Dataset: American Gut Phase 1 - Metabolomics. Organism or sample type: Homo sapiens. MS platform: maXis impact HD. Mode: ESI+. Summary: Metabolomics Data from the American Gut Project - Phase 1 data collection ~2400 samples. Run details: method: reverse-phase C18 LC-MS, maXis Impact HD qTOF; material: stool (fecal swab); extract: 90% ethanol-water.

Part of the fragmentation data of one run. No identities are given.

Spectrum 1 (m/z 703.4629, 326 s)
Top (50-100%)	355.2621, 357.2783, 373.2743
High (15-50%)	337.2514, 356.2674, 374.2719
Mid (4-15%)	135.1162, 147.1170, 161.1305, 171.1169, 213.1638, 215.1771, 243.1710, 243.2169, 247.1674, 338.2532, 357.1465, 358.2847, 375.2752, 701.3853
Low (0-4%)	221.1530, 245.1661

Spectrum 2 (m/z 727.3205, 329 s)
Top (50-100%)	725.3361, 727.3191
High (15-50%)	131.0865, 199.1472, 605.2954, 666.3029, 667.2979, 668.2819
Mid (4-15%)	145.0970, 225.1657, 241.1198, 242.1884, 263.1912, 269.2049, 339.2387, 414.2611, 425.2181, 427.2047, 545.2927, 665.3188, 668.3276, 724.3560

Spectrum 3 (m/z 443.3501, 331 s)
Top (50-100%)	443.3461
High (15-50%)	441.2801
Mid (4-15%)	97.0614, 123.0769, 123.1153, 150.1066, 171.1133, 207.1431, 241.1830, 249.1809, 257.1980, 258.9888, 327.2673, 363.2592, 369.2265, 375.1072, 401.2640, 406.6548, 419.1689, 422.2123, 427.3553, 441.3309

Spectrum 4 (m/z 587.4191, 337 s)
Top (50-100%)	199.1684
Mid (4-15%)	133.0846, 200.1718, 569.3892, 570.3923, 587.4182
Low (0-4%)	89.0589

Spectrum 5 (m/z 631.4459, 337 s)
Top (50-100%)	199.1686
Mid (4-15%)	89.0592, 133.0855, 200.1721, 613.4161, 631.4464
Low (0-4%)	614.4218

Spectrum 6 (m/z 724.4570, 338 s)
Top (50-100%)	724.4543
Low (0-4%)	551.3073, 721.4963

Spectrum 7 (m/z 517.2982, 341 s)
Top (50-100%)	517.2980
Mid (4-15%)	227.1954, 459.2891, 468.2954, 468.8015
Low (0-4%)	123.1133, 145.1049, 185.0763, 189.1470, 199.0983, 199.1700, 200.1687, 279.1820, 319.1355, 363.1608, 383.2477, 439.2720, 452.1760, 457.8120, 468.2195, 469.3142, 515.3541

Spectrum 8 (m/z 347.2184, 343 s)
Top (50-100%)	331.2617, 347.2200
High (15-50%)	303.2655
Mid (4-15%)	109.0988, 119.0831, 133.0988, 148.1200, 159.1131, 191.1768, 205.1587, 271.1985, 332.2769, 345.2441
Low (0-4%)	81.0742, 149.0968, 158.1161, 159.0708, 219.1732, 282.1886, 327.2296, 328.2331, 331.1760

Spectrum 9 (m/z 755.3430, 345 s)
Top (50-100%)	752.3943, 753.3752, 755.3507
High (15-50%)	87.0425, 133.0854, 177.1086, 199.1472, 373.2428, 576.2716, 663.4294, 672.4918, 693.3320, 695.3225, 751.3308, 751.3875, 751.4910
Mid (4-15%)	168.0913, 211.1485, 573.2975, 635.3158, 674.3404, 691.3423

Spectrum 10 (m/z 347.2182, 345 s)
Top (50-100%)	347.2161
High (15-50%)	151.1471
Mid (4-15%)	94.0734, 111.0800, 135.1167, 143.0856, 149.0798, 159.1217, 168.1159, 171.1161, 184.1218, 209.1662, 209.1867, 219.1137, 220.1420, 223.1663, 230.1626, 269.2120, 271.1889, 331.2643, 332.2611, 345.2441

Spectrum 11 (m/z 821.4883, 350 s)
Top (50-100%)	821.4918
Mid (4-15%)	95.0860, 171.1325, 172.1375, 177.1205, 195.1166, 215.1361, 279.1710, 298.1714, 315.0393, 347.1923, 459.2708, 466.2591, 510.3102, 643.4118, 691.4041, 737.4915, 738.5131, 739.5181, 765.3548, 818.5494, 819.4784

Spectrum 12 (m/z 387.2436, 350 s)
Top (50-100%)	385.2359
High (15-50%)	81.0676, 385.1711
Mid (4-15%)	84.0530, 133.0625, 137.0595, 137.0955, 201.8481, 273.1665, 287.1592, 311.1825, 312.2579, 345.1498, 349.0537, 365.3832, 367.2209, 368.3031, 385.2815, 385.3087

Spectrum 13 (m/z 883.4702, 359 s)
Top (50-100%)	883.4709
High (15-50%)	782.5353
Mid (4-15%)	89.0588, 763.5293, 764.5185, 781.5199, 783.5399, 803.5787
Low (0-4%)	80.0578, 133.0871, 177.1105, 301.2716, 387.2597, 471.2875, 486.7966, 785.5297, 804.5485, 804.5789, 879.5302, 879.5576, 881.4071, 881.5270

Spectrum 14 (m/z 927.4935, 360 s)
Top (50-100%)	927.4911
High (15-50%)	826.5577
Mid (4-15%)	807.5440, 825.5609, 827.5613, 828.5583, 847.5964, 848.6172, 924.5499, 925.4348
Low (0-4%)	133.0827, 239.1482, 265.1161, 385.1887, 668.3585, 740.3831, 807.3676, 808.5473, 865.4120, 867.3688, 878.6512, 925.5267

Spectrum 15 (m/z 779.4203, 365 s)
Top (50-100%)	779.4232
High (15-50%)	678.4850, 777.4926
Mid (4-15%)	89.0583, 133.0836, 144.0772, 255.2311, 347.1769, 385.1742, 541.3081, 603.3183, 659.4688, 661.3593, 662.3499, 679.4776, 701.3680, 721.3723, 723.3410, 771.8732, 775.4836, 776.4351, 776.4832

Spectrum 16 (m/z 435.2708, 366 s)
Top (50-100%)	347.1831, 435.2670
High (15-50%)	98.9837, 182.0543, 195.0593, 266.1438, 295.1487, 307.1483, 348.1876, 418.2637
Mid (4-15%)	147.1154, 177.1654, 180.0424, 209.0826, 249.1940, 252.1290, 306.1846, 317.2422, 375.2378, 377.2290, 416.2649, 417.2643

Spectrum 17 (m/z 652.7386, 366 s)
Top (50-100%)	89.0589, 133.0855, 177.1167, 651.0790, 652.7331
High (15-50%)	80.0555, 87.0426, 117.0864, 121.0635, 188.1043, 227.1986, 254.1362, 291.2323, 293.2141, 311.1967, 355.7289, 363.1759, 407.2064, 451.2300, 495.2548, 525.2954, 650.7435

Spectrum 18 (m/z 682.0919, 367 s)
Top (50-100%)	133.0844, 680.4330, 682.0830
High (15-50%)	80.0541, 89.0599, 155.1013, 166.0885, 177.1120, 188.1023, 221.1391, 254.1440, 678.9483, 679.4383, 680.0994
Mid (4-15%)	131.0690, 232.1273, 320.1755, 333.2191, 674.4242, 674.7585, 676.4155, 678.4049

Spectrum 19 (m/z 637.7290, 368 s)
Top (50-100%)	89.0588, 133.0849, 177.1134, 637.7250
High (15-50%)	80.0547, 85.0997, 87.0427, 121.0641, 144.0777, 166.0891, 188.1010, 221.1366, 232.1298, 247.2039, 276.1561, 291.2289, 451.2294, 495.2546, 630.4006, 632.0458, 635.3998, 636.0745

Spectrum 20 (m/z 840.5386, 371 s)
Top (50-100%)	840.5391
Mid (4-15%)	837.5034, 838.0040, 838.5057
Low (0-4%)	133.0849, 227.1983, 228.2038, 639.3562, 836.5838, 837.5800, 839.0133

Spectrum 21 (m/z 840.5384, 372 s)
Top (50-100%)	840.5381
Low (0-4%)	133.0841, 227.1998, 228.2032, 639.3557, 836.5805, 837.5044, 838.0044, 838.5101

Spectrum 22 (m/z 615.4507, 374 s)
Top (50-100%)	227.1997
Mid (4-15%)	89.0591, 133.0846, 228.2031, 597.4224, 615.4506

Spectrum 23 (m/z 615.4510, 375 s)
Top (50-100%)	227.1998
High (15-50%)	228.2034, 597.4220, 615.4506
Mid (4-15%)	89.0590, 133.0847, 598.4249

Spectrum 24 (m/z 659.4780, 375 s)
Top (50-100%)	227.2000
High (15-50%)	228.2033
Mid (4-15%)	89.0591, 133.0849, 641.4473, 659.4777
Low (0-4%)	642.4511

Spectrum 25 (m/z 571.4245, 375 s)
Top (50-100%)	227.1998
Mid (4-15%)	133.0856, 228.2033, 553.3954, 571.4259
Low (0-4%)	89.0593, 554.3956

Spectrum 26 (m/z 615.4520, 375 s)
Top (50-100%)	227.1999
High (15-50%)	228.2032, 597.4220, 615.4523
Mid (4-15%)	89.0593, 133.0849, 598.4252
Low (0-4%)	177.1114

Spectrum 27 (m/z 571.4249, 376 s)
Top (50-100%)	227.1999
Mid (4-15%)	228.2033, 553.3944, 554.3989, 571.4239
Low (0-4%)	89.0590, 133.0852

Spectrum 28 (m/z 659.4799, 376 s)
Top (50-100%)	227.1998
Mid (4-15%)	89.0589, 133.0851, 228.2029, 641.4473, 659.4777

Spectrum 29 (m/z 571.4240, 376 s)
Top (50-100%)	227.2000
High (15-50%)	228.2034
Mid (4-15%)	553.3959, 554.3987, 571.4244
Low (0-4%)	89.0591, 133.0849

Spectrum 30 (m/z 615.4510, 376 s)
Top (50-100%)	227.2000
High (15-50%)	228.2032
Mid (4-15%)	89.0591, 133.0844, 597.4221, 615.4510
Low (0-4%)	598.4244

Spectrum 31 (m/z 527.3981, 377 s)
Top (50-100%)	227.2000
Mid (4-15%)	228.2029, 509.3683, 510.3719, 527.3989
Low (0-4%)	133.0846

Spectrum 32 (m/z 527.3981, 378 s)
Top (50-100%)	227.1997
High (15-50%)	228.2029, 509.3678
Mid (4-15%)	510.3710, 527.3976
Low (0-4%)	133.0850

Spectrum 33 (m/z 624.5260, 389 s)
Top (50-100%)	323.2550, 622.0281
High (15-50%)	324.2576
Mid (4-15%)	393.9677, 540.0041
Low (0-4%)	245.9361

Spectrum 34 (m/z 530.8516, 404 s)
Top (50-100%)	255.2314
High (15-50%)	133.0845, 256.2370
Mid (4-15%)	89.0577, 145.0999, 177.1131, 211.2075, 315.2180, 333.2807, 522.3406, 522.8440, 528.3798, 528.6155, 529.3325, 530.8491
Low (0-4%)	83.0843, 99.1134, 109.1020, 131.0695, 257.2414, 333.1901, 522.7629

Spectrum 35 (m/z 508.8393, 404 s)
Top (50-100%)	255.2310
High (15-50%)	507.2923
Mid (4-15%)	89.0588, 95.0832, 133.0848, 134.0869, 175.0967, 175.1416, 177.1113, 199.1224, 227.1960, 256.2361, 395.2255, 447.2726, 500.8159
Low (0-4%)	117.0868, 178.1150, 211.2007, 228.2000, 254.1401

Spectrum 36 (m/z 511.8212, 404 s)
Top (50-100%)	255.2319
High (15-50%)	256.2332, 511.8199
Mid (4-15%)	89.0580, 124.0771, 133.0860, 177.1109
Low (0-4%)	85.1006, 508.8482

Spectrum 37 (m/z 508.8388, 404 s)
Top (50-100%)	255.2309
High (15-50%)	89.0595, 256.2339, 507.2928
Mid (4-15%)	133.0853, 177.1112, 211.2049, 293.2023, 315.2199, 500.3242, 500.8288, 508.8416
Low (0-4%)	144.0768, 166.0889, 210.1199, 227.1993, 257.2416, 501.3205, 506.3183

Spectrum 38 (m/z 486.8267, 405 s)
Top (50-100%)	255.2300
High (15-50%)	133.0839, 256.2354, 485.3080
Mid (4-15%)	89.0579, 177.1132, 211.2061, 478.3208
Low (0-4%)	161.1153, 166.0879, 257.2405, 293.1986, 478.8205

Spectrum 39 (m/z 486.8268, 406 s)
Top (50-100%)	255.2313
High (15-50%)	256.2317
Mid (4-15%)	89.0591, 133.0838, 188.1028, 211.2032, 485.3077
Low (0-4%)	177.1109, 353.2677, 478.3108, 478.8148

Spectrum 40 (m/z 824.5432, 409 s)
Top (50-100%)	824.5436
Low (0-4%)	255.2307, 256.2341, 595.3307, 820.5962, 821.5993

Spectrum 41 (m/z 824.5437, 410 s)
Top (50-100%)	824.5446
Low (0-4%)	255.2326, 256.2359, 595.3296, 820.5889, 821.5903

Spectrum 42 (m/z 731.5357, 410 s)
Top (50-100%)	255.2312
High (15-50%)	256.2345
Mid (4-15%)	89.0594, 133.0851, 713.5065, 731.5351

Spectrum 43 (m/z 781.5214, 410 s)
Top (50-100%)	779.5141
Mid (4-15%)	781.5203

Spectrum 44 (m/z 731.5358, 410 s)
Top (50-100%)	255.2313
High (15-50%)	256.2343, 731.5352
Mid (4-15%)	89.0589, 133.0851, 713.5065
Low (0-4%)	714.5081

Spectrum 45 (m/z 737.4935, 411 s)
Top (50-100%)	735.4875
Mid (4-15%)	737.4946

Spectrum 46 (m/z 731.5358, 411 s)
Top (50-100%)	255.2311
High (15-50%)	256.2346
Mid (4-15%)	89.0587, 133.0851, 713.5057, 731.5350

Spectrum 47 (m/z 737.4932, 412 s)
Top (50-100%)	735.4874
Mid (4-15%)	737.4933

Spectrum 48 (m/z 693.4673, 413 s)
Top (50-100%)	691.4609
Mid (4-15%)	693.4682

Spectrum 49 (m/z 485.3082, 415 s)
Top (50-100%)	485.3071
Mid (4-15%)	275.1096
Low (0-4%)	92.9258, 115.0574, 198.1437, 199.1235, 255.2264, 276.1088, 277.1124, 364.3301, 427.3069

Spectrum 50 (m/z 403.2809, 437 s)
Top (50-100%)	403.2816
Mid (4-15%)	120.0810, 316.1446, 363.1696, 401.2638, 401.2938
Low (0-4%)	95.0830, 119.0114, 123.1104, 129.0541, 147.1146, 149.0041, 167.1388, 183.1232, 195.1248, 271.2237, 274.8307, 281.1063, 303.2572, 341.9868, 345.1464, 377.3216

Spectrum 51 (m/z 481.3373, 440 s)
Top (50-100%)	283.2626
High (15-50%)	89.0591, 133.0843, 284.2675
Mid (4-15%)	177.1116, 178.1129, 479.3413
Low (0-4%)	222.1444

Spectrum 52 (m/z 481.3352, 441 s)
Top (50-100%)	283.2616
High (15-50%)	89.0583, 133.0846, 177.1109, 284.2658
Mid (4-15%)	87.0421, 131.0691
Low (0-4%)	178.1165, 285.2660

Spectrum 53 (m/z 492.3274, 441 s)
Top (50-100%)	283.2618
High (15-50%)	284.2652
Mid (4-15%)	89.0579, 133.0848, 171.1386, 188.1059, 221.1326, 239.2379
Low (0-4%)	166.0845, 373.2151

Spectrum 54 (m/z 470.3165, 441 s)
Top (50-100%)	283.2623
High (15-50%)	284.2674
Mid (4-15%)	81.0696, 89.0599, 95.0856, 119.0908, 177.1079, 209.1887, 239.2328
Low (0-4%)	90.0643, 123.1208, 124.1182, 131.0696, 133.0818, 180.0717, 233.2362, 285.2708, 351.2133, 370.7784, 377.2242, 385.1787, 397.1921

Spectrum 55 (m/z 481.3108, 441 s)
Top (50-100%)	283.2623, 481.3074
High (15-50%)	89.0591, 133.0841, 284.2653
Mid (4-15%)	87.0433, 177.1114
Low (0-4%)	109.1010, 131.0664, 221.1325, 239.2369, 285.2658

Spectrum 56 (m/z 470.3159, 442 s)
Top (50-100%)	283.2635
High (15-50%)	284.2677
Mid (4-15%)	85.1003, 89.0595, 133.0858, 163.1485, 166.0854, 177.1147, 377.2084, 470.3183
Low (0-4%)	239.2338, 353.2711

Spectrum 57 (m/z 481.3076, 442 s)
Top (50-100%)	283.2617, 481.3064
High (15-50%)	284.2650
Mid (4-15%)	89.0588, 133.0853, 177.1111, 239.2367
Low (0-4%)	87.0454, 95.0834, 470.3166

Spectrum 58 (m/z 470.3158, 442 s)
Top (50-100%)	283.2623
High (15-50%)	284.2654
Mid (4-15%)	96.0874, 133.0879, 166.0865, 188.1044, 210.1199, 285.2710, 329.2299, 470.3206
Low (0-4%)	89.0608, 144.0773, 239.2334, 377.2013

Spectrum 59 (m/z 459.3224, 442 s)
Top (50-100%)	283.2622
High (15-50%)	89.0588, 133.0844, 284.2653, 457.3499
Mid (4-15%)	87.0421, 124.0810, 177.1093, 285.2697

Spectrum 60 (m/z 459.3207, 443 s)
Top (50-100%)	283.2629
High (15-50%)	89.0595, 133.0844, 284.2666
Mid (4-15%)	87.0422, 177.1118, 239.2374, 457.3514
Low (0-4%)	168.1077, 221.1370

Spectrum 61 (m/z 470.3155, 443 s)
Top (50-100%)	283.2622
High (15-50%)	284.2623
Mid (4-15%)	89.0581, 133.0836, 144.0777, 177.1126, 188.0692, 199.1709, 205.0936, 239.2341, 285.2617, 470.3167
Low (0-4%)	85.1004, 109.0998, 159.0936, 254.1538, 283.2115

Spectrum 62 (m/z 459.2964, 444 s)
Top (50-100%)	283.2611, 459.2928
High (15-50%)	89.0584, 133.0849, 284.2639
Mid (4-15%)	95.0830, 102.0652, 177.1128, 457.3455
Low (0-4%)	229.1919, 285.2699, 397.2454

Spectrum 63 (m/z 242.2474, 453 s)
Top (50-100%)	242.2499
Mid (4-15%)	189.1216
